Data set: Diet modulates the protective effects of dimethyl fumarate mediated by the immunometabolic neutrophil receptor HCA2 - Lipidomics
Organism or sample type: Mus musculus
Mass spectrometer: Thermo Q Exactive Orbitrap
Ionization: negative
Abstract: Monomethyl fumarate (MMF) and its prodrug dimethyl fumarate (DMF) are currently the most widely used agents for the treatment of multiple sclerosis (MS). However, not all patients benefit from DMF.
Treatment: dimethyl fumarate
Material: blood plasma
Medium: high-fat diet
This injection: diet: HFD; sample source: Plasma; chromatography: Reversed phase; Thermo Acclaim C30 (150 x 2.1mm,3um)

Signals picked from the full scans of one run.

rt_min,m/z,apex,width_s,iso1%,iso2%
15.33,994.730,1.2e5,11,68,-
15.36,1497.926,2.8e5,13,-,-
15.36,824.664,1.1e5,11,-,-
15.40,824.581,8.1e5,12,49,-
15.40,892.569,4.0e5,12,50,-
15.40,1484.920,3.8e5,12,82,33
15.40,960.556,3.3e5,12,47,-
15.40,872.582,2.7e5,12,62,-
15.40,618.584,2.7e5,12,47,-
15.40,1032.621,2.5e5,12,65,-
15.40,942.638,2.4e5,10,60,-
15.40,1028.544,2.1e5,14,60,-
15.40,1096.531,1.7e5,12,56,-
15.40,1164.518,1.5e5,12,-,-
15.40,940.570,1.5e5,12,60,-
15.40,1100.609,1.5e5,12,-,-
15.40,1008.556,1.4e5,12,58,-
15.40,794.608,1.3e5,14,53,-
15.40,1232.506,9.4e4,12,58,-
15.40,1076.542,8.7e4,12,-,-
15.40,828.594,8.5e4,10,-,-
15.40,1046.632,8.1e4,14,-,-
15.40,1144.531,6.9e4,9,-,-
15.40,888.615,6.2e4,19,-,-
15.40,1212.520,5.8e4,9,-,-
15.40,1552.906,5.7e4,9,-,-
15.43,964.634,7.6e5,12,59,19
15.43,910.657,6.8e5,14,66,-
15.43,1076.837,4.8e5,12,78,29
15.43,750.547,4.5e5,12,54,-
15.43,968.714,3.9e5,12,62,-
15.43,842.675,3.9e5,12,56,-
15.43,664.590,3.4e5,12,51,-
15.43,910.598,2.6e5,12,59,69
15.43,944.558,2.4e5,12,47,87
15.43,765.605,2.0e5,10,44,-
15.43,1642.338,1.5e5,12,-,-
15.43,620.600,1.4e5,12,34,-
15.43,978.645,1.4e5,18,77,-
15.43,905.685,1.3e5,10,-,-
15.43,1036.701,1.2e5,12,-,-
15.43,850.647,1.1e5,16,-,-
15.43,1168.594,9.0e4,10,-,-
15.43,1114.619,6.0e4,13,-,-
15.43,1981.274,5.8e4,10,-,-
15.43,852.650,5.8e4,17,-,-
15.43,1182.609,5.0e4,10,-,-
15.47,814.679,4.1e5,10,53,-
15.47,866.630,4.1e5,11,55,-
15.47,890.629,2.2e5,16,54,-
15.47,1709.325,1.2e5,12,-,-
15.47,934.617,1.1e5,13,-,-
15.47,1010.641,8.9e4,15,46,-
15.47,880.690,6.1e4,10,-,-
15.47,2010.285,5.9e4,12,118,97
15.47,1055.622,4.5e4,17,-,-
15.47,2081.277,4.3e4,12,-,-
15.47,1463.543,4.1e4,12,-,-
15.52,894.662,4.4e5,21,47,-
15.52,1161.738,2.4e5,19,72,36
15.52,983.623,1.6e5,15,-,-
15.52,1187.585,1.3e5,17,-,-
15.52,1279.619,1.3e5,29,68,-
15.52,1119.595,1.2e5,21,-,-
15.52,814.600,9.1e4,15,48,-
15.52,1670.357,8.9e4,9,100,-
15.52,1874.313,8.2e4,9,102,70
15.52,1483.583,7.9e4,25,79,-
15.52,1183.720,7.7e4,12,-,-
15.52,1214.599,7.6e4,19,-,-
15.52,962.649,7.3e4,15,62,-
15.52,1146.614,7.3e4,21,76,-
15.52,1806.324,7.3e4,13,118,-
15.52,1942.300,7.2e4,9,89,-
15.52,1738.335,6.8e4,9,142,108
15.52,908.679,6.4e4,17,-,-
15.52,2078.270,5.3e4,12,144,-
15.52,2147.257,5.2e4,15,-,-
15.52,1418.563,4.8e4,19,95,-
15.52,1395.561,4.3e4,12,-,-
15.52,1405.567,3.9e4,25,-,-
15.52,1122.604,3.8e4,15,-,-
15.52,311.202,3.6e4,34,-,-
15.52,1054.619,3.6e4,15,-,-
15.52,1417.602,3.5e4,21,-,-
15.56,1197.615,6.2e5,21,61,32
15.56,1265.601,4.8e5,17,57,36
15.56,1333.589,3.7e5,19,64,38
15.56,1401.577,2.6e5,19,69,47
15.56,1143.645,1.4e5,31,-,-
15.56,1347.605,1.2e5,27,49,-
15.56,1415.594,1.2e5,26,-,-
15.56,1211.632,1.2e5,32,72,-
15.56,1255.570,1.1e5,26,-,-
15.56,1323.559,1.0e5,17,-,-
15.56,1391.546,9.3e4,12,76,64
15.56,1078.627,8.9e4,17,-,-
15.56,1605.539,8.5e4,19,77,-
15.56,874.664,8.3e4,17,-,-
15.56,1189.587,7.9e4,41,-,-
15.56,1282.585,6.9e4,26,76,-
15.56,1459.534,6.7e4,19,-,-
15.56,1551.570,6.6e4,26,71,-
15.56,1673.532,6.3e4,15,84,-
15.56,1619.556,6.2e4,8,56,-
15.56,1327.567,5.6e4,12,-,-
15.56,1461.539,5.5e4,16,-,-
15.56,1123.611,5.1e4,11,-,-
15.56,1259.584,4.5e4,15,-,-
15.56,1350.574,4.3e4,23,114,-
15.56,1945.313,4.0e4,9,-,-
15.56,665.506,3.9e4,22,-,-
15.56,1486.553,3.6e4,12,107,-
15.59,1469.564,2.3e5,19,58,45
15.59,1537.552,1.2e5,23,79,-
15.59,1527.523,7.6e4,23,-,-
15.59,944.675,4.9e4,9,-,-
15.59,1365.979,4.7e4,22,-,-
15.59,1145.657,4.3e4,37,-,-
15.59,1595.508,4.2e4,19,-,-
15.59,802.486,4.1e4,22,-,-
15.59,1251.705,3.9e4,8,-,-
15.62,1187.753,1.2e5,16,71,27
15.62,909.681,4.6e4,11,-,-
15.65,527.481,1.5e5,9,-,-
15.65,792.594,1.3e5,10,47,-
15.65,1564.911,1.2e5,12,89,40
15.65,1383.875,9.8e4,10,82,-
15.65,1632.897,6.1e4,8,99,-
15.65,668.624,4.4e4,8,-,-
15.65,640.592,4.2e4,10,-,-
15.65,1209.735,3.9e4,7,-,-
15.65,1609.523,3.5e4,15,-,-
15.68,1451.864,4.6e4,12,83,-
15.68,874.867,4.2e4,18,-,-
15.68,537.902,3.8e4,24,-,-
15.72,710.634,7.0e5,14,45,15
15.72,874.599,3.0e5,16,50,14
15.72,700.605,2.4e5,16,-,-
15.72,637.592,2.0e5,10,-,-
15.72,864.615,2.0e5,12,57,-
15.72,1075.658,1.4e5,31,70,-
15.72,942.586,1.4e5,16,58,24
15.72,1010.574,1.4e5,14,54,18
15.72,727.624,1.3e5,14,53,-
15.72,1078.561,9.8e4,16,48,24
15.72,932.604,5.7e4,12,40,-
15.72,842.632,5.4e4,14,-,-
15.72,1004.729,4.9e4,10,-,-
15.72,1214.535,4.4e4,16,-,-
15.72,754.661,4.1e4,13,-,-
15.72,794.572,3.8e4,14,-,-
15.72,1282.523,3.7e4,11,-,-
15.75,833.679,7.9e5,16,51,14
15.75,886.658,5.1e5,18,52,18
15.75,939.683,3.0e5,18,63,18
15.75,752.564,2.2e5,11,43,16
15.75,1007.670,1.8e5,33,58,24
15.75,1036.757,1.5e5,13,58,-
15.75,970.732,1.5e5,11,47,-
15.75,773.656,1.2e5,14,49,-
15.75,811.672,1.1e5,21,-,-
15.75,726.548,1.0e5,11,43,-
15.75,1037.641,9.4e4,16,44,-
15.75,954.647,9.3e4,14,69,-
15.75,1144.648,8.4e4,28,-,-
15.75,591.586,8.0e4,11,-,-
15.75,1146.549,7.6e4,14,62,-
15.75,990.750,7.1e4,10,54,-
15.75,1022.634,6.3e4,14,61,-
15.75,1039.725,6.1e4,11,80,-
15.75,654.583,5.6e4,9,-,-
15.75,1173.614,5.1e4,10,53,-
15.75,885.714,4.4e4,13,48,-
15.75,627.562,4.1e4,9,-,-
15.75,778.621,3.5e4,11,-,-
15.79,808.671,3.8e5,13,52,29
15.79,782.611,3.0e5,13,56,14
15.79,678.608,2.7e5,10,45,-
15.79,632.602,1.8e5,10,48,-
15.79,901.666,1.7e5,18,61,-
15.79,892.647,1.3e5,14,54,-
15.79,922.661,1.2e5,10,59,-
15.79,969.654,1.1e5,16,46,-
15.79,668.579,8.6e4,10,-,-
15.79,744.595,8.2e4,15,52,-
15.79,692.623,7.5e4,12,38,-
15.79,695.598,7.2e4,8,-,-
15.79,850.599,6.2e4,10,47,-
15.79,1105.625,6.1e4,16,53,-
15.79,1104.744,4.9e4,10,73,-
15.79,928.838,4.7e4,38,-,-
15.79,646.618,4.4e4,11,-,-
15.79,1090.623,4.0e4,13,75,-
15.79,589.903,3.9e4,29,-,-
15.79,497.140,3.7e4,79,-,-
15.79,1158.608,3.5e4,12,-,-
15.82,812.666,3.1e5,12,50,-
15.82,856.627,1.6e5,12,67,-
15.82,534.927,1.2e5,45,-,-
15.82,646.858,8.8e4,29,-,-
15.82,860.850,5.7e4,36,-,-
15.82,565.127,4.4e4,36,-,-
15.82,632.927,3.7e4,20,-,-
15.85,816.616,2.9e5,16,49,-
15.85,884.603,5.8e4,10,75,-
15.85,918.665,4.7e4,12,-,-
15.85,605.890,4.6e4,22,-,-
15.85,673.877,3.6e4,20,-,-
15.89,674.588,3.0e5,11,42,36
15.89,701.608,2.2e5,20,41,-
15.89,790.601,9.2e4,24,50,-
15.89,952.591,3.6e4,8,-,-
15.92,946.693,2.1e5,14,39,-
15.92,728.645,1.1e5,11,-,-
15.92,882.664,7.5e4,20,54,-
15.92,1583.508,6.9e4,22,-,-
15.92,1149.650,6.2e4,13,-,-
15.92,1217.638,5.5e4,15,-,-
15.92,1475.558,4.9e4,30,-,-
15.95,890.696,6.0e5,12,53,17
15.95,842.675,5.1e5,9,50,-
15.95,958.686,2.2e5,9,39,-
15.95,830.676,2.1e5,12,-,-
15.95,945.690,2.0e5,15,-,-
15.95,1471.582,1.6e5,22,59,-
15.95,1593.539,1.4e5,24,-,-
15.95,1013.679,1.3e5,14,52,-
15.95,1202.604,1.3e5,20,66,-
15.95,880.667,1.2e5,12,-,-
15.95,1026.676,9.3e4,13,-,-
15.95,817.680,9.0e4,14,-,-
15.95,1081.668,8.8e4,14,50,-
15.95,1406.566,8.3e4,22,69,-
15.95,1221.822,8.0e4,11,75,-
15.95,1448.537,7.4e4,18,78,-
15.95,2000.297,6.9e4,10,83,-
15.95,840.615,6.3e4,14,-,-
15.95,932.794,5.9e4,9,-,-
15.95,997.627,5.7e4,12,-,-
15.95,669.580,5.6e4,21,-,-
15.95,1297.629,5.5e4,20,104,-
15.95,1864.328,5.4e4,12,-,-
15.95,1932.310,5.3e4,11,-,-
15.95,1229.639,5.2e4,18,77,-
15.95,1936.285,4.9e4,10,-,-
15.95,1542.539,4.9e4,22,99,-
15.95,1352.594,4.8e4,16,65,-
15.95,378.154,4.4e4,82,-,-
15.95,1396.548,3.9e4,16,-,-
15.95,938.689,3.8e4,22,-,-
16.01,1389.576,4.6e5,20,64,27
16.01,1646.353,4.0e5,11,104,58
16.01,835.650,3.9e5,25,43,38
16.01,1714.340,3.9e5,11,105,62
16.01,1457.564,3.7e5,18,65,21
16.01,1850.313,3.5e5,11,107,56
16.01,1782.326,3.5e5,13,93,70
16.01,903.637,3.2e5,16,53,40
16.01,652.590,3.0e5,13,39,-
16.01,971.624,3.0e5,16,55,40
16.01,1918.300,2.9e5,11,114,77
16.01,1199.631,2.9e5,16,53,-
16.01,1131.643,2.8e5,16,51,19
16.01,1039.612,2.8e5,18,69,45
16.01,995.667,2.8e5,16,50,15
16.01,1063.655,2.8e5,16,53,23
16.01,1267.618,2.4e5,18,58,-
16.01,1525.552,2.4e5,18,69,29
16.01,1986.287,2.2e5,11,123,85
16.01,1066.628,2.1e5,16,51,-
16.01,868.690,2.1e5,12,46,-
16.01,2054.273,2.0e5,14,117,72
16.01,1335.606,2.0e5,18,64,26
16.01,896.677,2.0e5,24,54,-
16.01,862.668,2.0e5,16,57,-
16.01,1311.559,1.8e5,18,50,42
16.01,928.683,1.8e5,14,31,-
16.01,606.584,1.8e5,13,57,-
16.01,1403.592,1.8e5,20,62,-
16.01,1243.574,1.8e5,20,67,66
16.01,998.643,1.7e5,16,51,-
16.01,794.607,1.6e5,12,47,-
16.01,930.655,1.6e5,14,44,-
16.01,2122.258,1.6e5,14,120,73
16.01,1134.616,1.5e5,16,71,-
16.01,889.706,1.4e5,16,-,-
16.01,1270.588,1.3e5,16,56,-
16.01,1379.547,1.3e5,22,73,-
16.01,2190.246,1.2e5,14,121,96
16.01,1539.568,1.1e5,22,71,-
16.01,784.669,1.1e5,10,-,-
16.01,1338.577,1.1e5,16,58,-
16.01,1025.679,8.9e4,14,-,-
16.01,776.562,8.3e4,11,-,-
16.01,994.731,8.1e4,11,-,-
16.01,1093.667,7.9e4,16,70,-
16.01,975.637,7.7e4,14,-,-
16.01,2068.284,7.5e4,11,84,-
16.01,2258.232,7.3e4,12,127,78
16.01,1909.270,7.2e4,10,-,-
16.01,2273.240,6.9e4,10,-,-
16.01,2204.263,6.8e4,10,91,-
16.01,2136.271,6.7e4,10,78,89
16.01,2044.240,6.2e4,10,113,95
16.01,1772.297,5.9e4,10,-,-
16.01,1451.542,5.8e4,18,-,-
16.01,1529.537,5.7e4,18,-,-
16.01,853.642,5.6e4,14,-,-
16.01,2114.237,5.5e4,10,-,-
16.01,1189.597,5.2e4,12,-,-
16.01,2181.211,5.1e4,11,-,-
16.01,1729.514,5.1e4,20,79,-
16.01,2207.252,5.0e4,10,-,-
16.01,2326.213,4.7e4,14,164,90
16.01,1796.334,4.7e4,11,-,-
16.01,2003.278,4.7e4,11,-,-
16.01,1349.621,4.7e4,38,-,-
16.01,481.464,4.5e4,63,-,-
16.01,1597.523,4.4e4,24,-,-
16.01,1420.580,4.3e4,16,-,-
16.01,642.561,4.3e4,11,-,-
16.01,1297.818,4.2e4,12,-,-
16.01,1093.856,4.1e4,20,-,-
16.01,1133.597,4.1e4,15,-,-
16.01,1260.564,4.0e4,11,-,-
16.04,1321.589,6.8e5,18,56,21
16.04,830.610,3.1e5,7,-,-
16.04,1107.599,3.1e5,16,51,46
16.04,866.630,2.5e5,12,54,-
16.04,1175.586,2.3e5,18,62,47
16.04,728.561,1.6e5,11,-,-
16.04,1607.554,9.1e4,22,53,-
16.04,1179.599,9.1e4,16,50,-
16.04,822.687,8.8e4,12,-,-
16.04,1315.568,8.2e4,16,47,-
16.04,1111.608,8.2e4,16,-,-
16.04,936.675,7.9e4,14,-,-
16.04,869.649,7.5e4,16,-,-
16.04,1161.651,7.3e4,16,95,-
16.04,796.626,7.1e4,11,-,-
16.04,1247.582,7.1e4,18,50,-
16.04,1393.561,6.9e4,18,-,-
16.04,1675.542,6.7e4,24,46,-
16.04,845.787,6.6e4,11,-,-
16.04,1474.554,6.1e4,22,-,-
16.04,957.690,5.9e4,14,-,-
16.04,2250.213,5.5e4,11,-,-
16.04,948.703,5.4e4,22,-,-
16.04,829.648,4.8e4,12,-,-
16.04,786.600,4.8e4,11,-,-
16.04,1976.255,4.6e4,11,94,-
16.04,1065.615,4.5e4,18,-,-
16.04,1651.496,4.1e4,22,-,-
16.08,1447.534,1.0e5,22,-,-
16.08,1594.544,9.5e4,20,43,-
16.08,1515.523,7.4e4,28,73,67
16.08,1365.615,6.8e4,16,-,-
16.08,541.464,6.1e4,23,-,-
16.08,2072.272,5.1e4,12,-,-
16.08,1610.530,3.9e4,13,-,-
16.08,740.644,3.5e4,7,-,-
16.10,920.676,1.2e5,25,70,-
16.10,1661.531,8.0e4,24,69,-
16.10,1381.543,7.0e4,18,-,-
16.10,714.627,6.2e4,8,-,-
16.10,1584.512,4.4e4,24,-,-
16.13,875.689,8.2e4,7,-,-
16.13,757.626,6.6e4,10,43,-
16.13,858.640,6.0e4,8,-,-
16.13,1180.797,3.9e4,6,-,-
16.15,668.623,1.3e5,13,43,-
16.19,876.614,3.8e5,11,45,13
16.19,944.602,2.2e5,11,55,-
16.19,1012.589,1.7e5,11,59,-
16.19,1080.575,1.1e5,11,65,-
16.19,1148.565,7.7e4,10,99,-
16.19,1216.550,6.7e4,10,69,-
16.21,859.662,7.8e5,9,55,17
16.21,978.652,3.5e5,9,54,20
16.21,886.702,3.4e5,9,56,17
16.21,856.692,1.7e5,9,-,-
16.21,900.611,1.5e5,14,66,20
16.21,924.676,1.4e5,13,-,-
16.21,1090.853,1.4e5,9,80,32
16.21,1046.640,1.2e5,9,59,29
16.21,452.924,1.2e5,86,-,-
16.21,924.615,9.6e4,8,48,72
16.21,958.576,9.4e4,9,55,98
16.21,956.653,8.8e4,9,53,-
16.21,968.599,8.5e4,11,59,-
16.21,770.609,7.9e4,11,49,-
16.21,730.578,7.5e4,13,-,-
16.21,1114.628,7.5e4,9,62,-
16.21,1036.586,7.5e4,11,64,30
16.21,1104.574,5.9e4,11,63,-
16.21,996.825,5.8e4,29,-,-
16.21,1284.538,5.3e4,10,-,-
16.21,384.936,5.2e4,82,-,-
16.21,919.700,5.1e4,9,-,-
